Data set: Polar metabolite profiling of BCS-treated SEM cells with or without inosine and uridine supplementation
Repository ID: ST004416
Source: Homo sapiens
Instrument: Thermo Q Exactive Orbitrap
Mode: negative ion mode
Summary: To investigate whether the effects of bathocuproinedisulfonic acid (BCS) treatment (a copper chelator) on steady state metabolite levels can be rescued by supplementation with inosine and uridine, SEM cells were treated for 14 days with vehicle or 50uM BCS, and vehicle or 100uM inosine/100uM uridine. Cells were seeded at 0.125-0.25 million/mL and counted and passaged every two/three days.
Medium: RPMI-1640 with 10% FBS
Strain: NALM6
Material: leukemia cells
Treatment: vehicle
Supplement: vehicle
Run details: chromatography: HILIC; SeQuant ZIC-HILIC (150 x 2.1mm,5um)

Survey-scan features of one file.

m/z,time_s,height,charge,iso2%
232.974,241,2.9e7,-,-
213.992,241,1.8e7,-,-
216.979,241,9.2e6,-,-
215.995,241,8.1e6,-,-
197.987,242,1.6e8,1,-
228.013,242,1.6e7,-,-
245.982,242,1.2e7,-,-
193.008,242,1.1e7,-,-
256.974,242,6.0e6,-,-
234.970,242,3.9e6,-,-
351.979,243,2.5e7,-,-
106.997,243,5.0e6,-,-
395.015,243,3.1e6,-,-
394.756,245,6.6e6,-,-
214.988,245,5.2e6,-,-
138.981,245,2.5e6,-,-
156.003,245,1.8e6,-,-
394.987,246,1.4e7,-,-
107.992,246,7.4e6,-,-
278.983,246,3.3e6,-,-
395.995,246,3.3e6,-,-
258.095,247,6.1e6,-,-
305.970,247,6.0e6,-,-
138.993,247,3.1e6,-,-
87.885,248,2.8e7,-,-
258.012,248,3.1e6,-,-
139.024,248,2.6e6,-,-
395.021,248,2.2e6,-,-
110.992,249,5.6e7,-,-
275.972,249,7.6e6,-,-
106.997,249,5.3e6,-,-
151.982,250,1.0e7,-,-
214.996,250,2.7e6,-,-
203.995,252,9.5e6,-,-
124.000,252,7.5e6,-,-
171.989,252,7.4e6,-,-
175.011,252,5.4e6,-,-
235.978,252,3.3e6,-,-
205.987,253,2.1e7,-,-
141.986,253,2.3e6,-,-
398.956,254,5.8e6,-,-
152.990,255,2.3e8,-,-
273.976,255,6.3e7,-,-
174.985,255,2.6e7,-,-
199.011,255,1.9e7,-,-
226.009,255,5.9e6,-,-
138.982,255,2.6e6,-,-
154.983,255,1.9e6,-,-
350.975,256,1.7e8,-,-
122.992,256,6.1e7,1,-
257.970,256,2.3e7,-,-
394.944,256,1.8e7,-,-
199.983,256,7.9e6,-,-
135.987,256,7.5e6,-,-
202.988,256,2.6e6,-,-
793.941,257,5.5e7,1,-
196.980,257,3.4e7,2,-
87.885,257,3.1e7,-,-
308.990,257,8.0e6,-,-
394.930,257,7.9e6,-,-
790.865,257,4.5e6,-,-
206.991,257,3.2e6,-,-
233.977,257,2.4e6,-,-
88.108,257,2.2e6,-,-
198.987,257,1.8e6,-,-
169.993,258,1.5e8,1,-
352.971,258,1.6e7,-,-
87.884,258,9.8e6,-,-
175.487,258,4.4e6,-,-
175.983,258,3.4e6,-,-
260.969,258,3.4e6,-,-
273.969,258,2.1e6,-,-
233.982,260,2.1e7,-,-
155.994,260,1.3e7,-,-
305.978,260,1.8e6,-,-
140.983,261,2.1e7,-,-
122.995,261,2.2e6,-,-
153.994,262,1.4e7,-,-
151.982,262,8.4e6,-,-
394.908,262,2.0e6,-,-
229.987,263,2.9e8,-,-
172.024,263,1.1e7,1,-
257.963,263,8.5e6,-,-
200.014,263,2.9e6,-,-
139.991,264,2.7e7,-,-
257.995,264,2.5e7,-,-
112.988,264,4.4e6,-,-
257.868,264,4.3e6,-,-
197.978,264,3.0e6,-,-
261.990,264,2.6e6,-,-
87.885,265,2.9e7,-,-
106.997,265,6.7e6,-,-
164.019,265,2.5e6,-,-
307.000,265,2.4e6,-,-
153.994,266,1.2e7,-,-
201.997,266,1.8e6,-,-
258.025,266,1.8e6,-,-
257.871,268,8.9e6,-,-
258.009,268,4.5e6,-,-
321.985,268,4.3e6,-,-
395.015,268,4.2e6,-,-
121.001,268,2.9e6,-,-
151.982,269,9.7e6,-,-
394.999,269,8.0e6,-,-
394.923,269,4.9e6,-,-
94.996,269,4.0e6,-,-
277.990,269,2.5e6,-,-
88.218,269,1.9e6,-,-
200.018,270,2.7e7,-,-
230.982,270,9.7e6,-,-
277.975,270,7.6e6,-,-
138.990,270,6.4e6,-,-
228.979,270,6.1e6,-,-
258.088,270,5.8e6,-,-
257.959,270,5.2e6,-,-
225.997,270,4.1e6,-,-
262.983,270,3.4e6,-,-
353.974,270,3.0e6,-,-
243.985,270,2.8e6,-,-
152.986,270,2.6e6,-,-
138.021,271,2.7e7,-,-
217.987,271,1.1e7,-,-
261.974,271,5.9e6,-,-
106.997,271,5.1e6,-,-
212.985,271,4.2e6,-,-
234.985,271,4.2e6,-,-
164.990,271,3.2e6,-,-
154.997,271,2.8e6,-,-
229.016,271,2.6e6,-,-
173.008,271,2.5e6,-,-
198.015,271,1.8e6,-,-
394.965,272,3.0e9,1,8
306.985,272,5.9e8,1,9
260.992,272,3.5e7,1,10
276.988,272,2.6e7,-,-
98.743,272,6.3e6,-,-
257.955,272,4.2e6,-,-
174.003,272,4.1e6,-,-
167.989,272,2.4e6,-,-
790.941,273,6.8e8,1,24
153.998,273,2.9e8,1,-
87.885,273,3.3e7,-,-
87.997,273,1.0e7,-,-
795.939,273,5.0e6,-,-
88.107,273,4.2e6,-,-
140.992,273,2.3e6,-,-
241.974,273,1.9e6,-,-
188.985,275,2.8e6,-,-
168.047,275,1.9e6,-,-
110.992,276,5.6e7,-,-
168.985,276,1.0e7,-,-
258.000,276,9.1e6,-,-
790.865,276,3.8e6,-,-
152.986,276,3.7e6,-,-
246.985,276,1.9e6,-,-
139.991,277,2.8e7,-,-
153.994,277,1.4e7,-,-
124.995,277,9.6e6,-,-
244.974,277,9.0e6,-,-
185.970,277,5.8e6,-,-
395.167,277,4.7e6,-,-
278.983,277,3.2e6,-,-
138.982,277,3.0e6,-,-
394.762,278,5.0e6,-,-
259.970,278,4.8e6,-,-
395.014,278,3.0e6,-,-
243.985,278,2.4e6,-,-
394.909,278,2.4e6,-,-
138.970,278,2.0e6,-,-
122.992,279,4.6e7,-,-
110.993,279,4.3e7,-,-
106.997,279,6.7e6,-,-
201.022,279,3.7e6,-,-
258.007,279,3.6e6,-,-
141.986,279,1.8e6,-,-
154.964,280,5.1e6,-,-
94.996,280,3.4e6,-,-
584.977,281,3.0e6,-,-
394.923,284,2.7e6,-,-
101.025,284,1.8e6,-,-
379.006,285,4.0e6,-,-
110.992,286,2.9e7,-,-
422.996,286,5.7e6,-,-
130.089,286,3.4e6,-,-
427.940,287,2.3e6,-,-
226.019,287,2.0e6,-,-
153.994,288,7.7e6,-,-
428.933,288,2.0e6,-,-
137.106,288,1.9e6,-,-
94.996,288,1.9e6,-,-
138.003,288,1.9e6,-,-
89.024,292,1.8e7,-,-
147.031,292,2.4e6,-,-
151.982,296,4.3e6,-,-
181.993,296,2.6e6,-,-
106.997,296,1.8e6,-,-
258.095,298,2.6e6,-,-
87.885,299,8.5e6,-,-
257.868,300,2.4e6,-,-
594.978,302,4.7e6,-,-
139.991,306,7.7e6,-,-
110.992,308,1.4e7,-,-
98.743,308,2.8e6,-,-
395.181,310,1.8e6,-,-
394.755,311,2.6e6,1,-
257.871,313,2.0e6,-,-
277.943,314,2.7e6,-,-
135.987,314,2.5e6,-,-
153.994,316,4.3e6,-,-
110.992,317,1.3e7,-,-
87.885,321,9.1e6,-,-
173.010,323,1.9e6,-,-
153.993,324,2.9e6,-,-
177.041,325,3.2e6,-,-
129.021,331,1.9e7,-,-
89.024,332,3.1e7,-,-
143.000,333,9.0e6,-,-
99.009,333,6.6e6,-,-
289.037,333,5.0e6,1,-
362.993,333,2.6e6,-,-
395.175,333,2.6e6,-,-
391.033,335,1.3e7,-,-
390.037,335,3.1e6,-,-
85.029,335,2.8e6,-,-
111.010,337,6.3e6,1,-
99.009,338,7.9e6,-,-
112.990,338,7.2e6,-,-
275.013,338,2.3e6,-,-
102.020,338,2.1e6,-,-
129.021,339,1.9e7,1,-
173.010,339,1.5e7,1,2
143.000,339,1.3e7,1,-
233.031,339,7.6e6,1,-
145.016,339,2.9e6,-,-
416.947,339,2.0e6,-,-
190.037,340,4.1e6,-,-
139.991,340,2.2e6,-,-
395.180,342,1.8e6,-,-
394.757,343,2.2e6,-,-
153.994,343,2.0e6,-,-
409.043,347,4.9e6,-,-
114.057,350,6.1e6,-,-
122.992,355,2.6e6,-,-
87.885,357,3.7e6,-,-
114.057,358,7.3e6,1,-
110.992,360,2.5e6,1,-
87.885,362,3.9e6,-,-
128.037,363,9.6e6,-,-
812.923,363,3.7e6,-,-
75.009,367,4.1e6,-,-
275.022,370,2.6e6,1,-
105.020,373,5.3e6,-,-
128.037,374,1.3e7,-,-
586.993,374,7.5e6,1,10
391.033,376,2.4e7,1,3
390.037,376,6.2e6,-,-
364.991,376,5.2e6,1,11
275.041,376,3.5e6,-,-
146.047,376,2.8e6,-,-
304.036,376,2.5e6,-,-
189.022,376,2.4e6,-,-
259.046,378,2.0e6,-,-
423.058,378,1.8e6,1,-
261.061,380,3.9e7,1,2
105.020,380,1.6e7,1,-
383.047,380,1.4e7,1,4
305.032,380,1.0e7,-,-
171.031,380,8.0e6,-,-
138.987,380,6.9e6,-,-
461.074,380,3.8e6,1,-
219.032,380,3.5e6,-,-
85.029,380,2.5e6,-,-
303.036,380,2.3e6,-,-
180.068,380,1.9e6,1,-
191.021,381,4.7e7,1,2
129.021,381,3.0e7,1,1
99.009,381,3.3e6,-,-
190.095,381,2.2e6,-,-
206.031,382,5.6e6,1,-
406.043,382,4.5e6,1,-
323.062,384,4.6e6,-,-
89.024,385,4.6e6,-,-
138.987,391,4.0e6,-,-
130.016,392,1.9e6,-,-
89.025,398,3.1e6,-,-
99.009,399,2.0e6,-,-
103.004,404,6.8e6,-,-
195.052,406,8.6e6,1,-
136.034,407,4.2e6,-,-
367.069,407,3.7e6,1,-
339.074,407,3.3e6,1,-
245.043,407,2.9e6,-,-
75.009,410,2.2e6,-,-
257.981,411,8.4e7,1,9
138.987,411,1.4e7,1,-
152.990,411,1.3e7,1,-
169.993,411,8.9e6,-,-
350.975,411,8.0e6,-,-
229.987,411,7.8e6,-,-
309.063,411,6.0e6,1,-
175.026,411,3.7e6,-,-
110.992,411,2.6e6,-,-
122.992,411,2.0e6,-,-
99.009,411,1.9e6,-,-
103.004,412,4.6e7,-,-
337.058,412,7.5e6,1,-
165.041,413,2.5e7,1,2
89.024,413,2.7e6,-,-
336.061,413,1.9e6,-,-
279.053,414,5.1e7,1,2
278.056,414,1.4e7,-,-
320.998,414,3.3e6,1,15
355.052,414,3.0e6,1,-
75.009,414,2.5e6,-,-
263.058,414,2.0e6,-,-
135.031,416,2.1e8,1,1
136.034,416,9.5e6,1,-
309.053,416,1.9e6,-,-
163.026,418,2.2e8,1,1
103.004,418,6.0e7,1,-
327.057,418,6.5e6,1,4
341.018,418,2.0e6,1,-
307.048,419,8.5e7,1,-
335.043,419,7.4e7,1,3
369.013,419,1.9e6,1,-
306.052,420,2.1e7,-,-
334.047,420,1.9e7,-,-
349.039,420,2.1e6,-,-
94.981,432,3.0e6,-,-
365.993,433,9.9e6,1,5
309.046,434,7.8e6,1,3
351.038,434,2.6e6,1,-
99.009,435,2.0e6,-,-
144.008,438,2.5e6,-,-
381.048,439,2.0e6,1,-
317.032,439,1.9e6,1,-
99.009,440,2.3e6,-,-
147.020,441,3.5e6,-,-
129.021,442,9.9e6,-,-
87.009,443,5.9e6,-,-
171.008,443,1.9e6,-,-
363.038,444,7.1e6,1,-
362.041,444,2.1e6,-,-
147.020,447,6.6e6,-,-
71.014,447,2.7e6,-,-
129.021,448,1.2e7,-,-
345.027,448,2.1e6,-,-
103.004,449,6.6e6,-,-
292.072,450,4.3e6,1,36
291.036,451,1.2e7,1,3
144.970,451,2.6e6,-,-
145.063,451,1.8e6,-,-
145.015,454,7.7e8,1,1
180.992,454,8.3e6,1,33
242.080,454,4.6e6,1,-
71.014,454,3.6e6,-,-
115.005,456,2.6e7,1,1
145.021,456,5.8e6,-,-
145.020,456,4.0e6,-,-
391.032,456,3.8e6,1,-
87.009,457,9.8e6,-,-
337.041,457,5.2e6,-,-
311.062,457,4.7e6,1,-
214.997,457,4.6e6,-,-
231.051,457,3.9e6,1,-
161.010,457,3.3e6,1,-
145.023,457,2.1e6,-,-
226.997,458,3.9e7,1,36
191.021,458,3.5e7,1,2
129.021,458,2.3e7,1,1
173.010,458,9.6e6,1,7
208.987,458,6.6e6,1,32
99.009,458,6.2e6,1,-
323.062,458,3.8e6,1,-
383.047,458,2.1e6,1,-
226.013,458,1.8e6,-,-
165.042,459,1.6e8,1,1
143.000,459,1.3e7,-,-
195.052,459,4.1e6,1,-
339.074,460,2.2e7,1,14
365.053,460,1.0e7,-,-
337.058,460,8.1e6,-,-
309.063,460,6.6e6,1,-
338.078,460,5.7e6,-,-
364.057,460,3.1e6,-,-
336.062,460,2.2e6,-,-
98.967,462,2.1e6,-,-
96.970,463,5.4e6,-,-
175.018,463,3.0e6,-,-
339.057,464,3.9e6,-,-
349.058,465,4.2e6,1,-
96.970,466,4.7e6,-,-
265.056,466,4.1e6,1,-
88.040,466,2.5e6,-,-
168.014,470,2.8e6,-,-
331.072,472,3.2e6,-,-
124.009,474,3.6e6,-,-
435.078,474,2.8e6,-,-
662.103,474,2.0e6,1,-
151.005,474,1.8e6,1,-
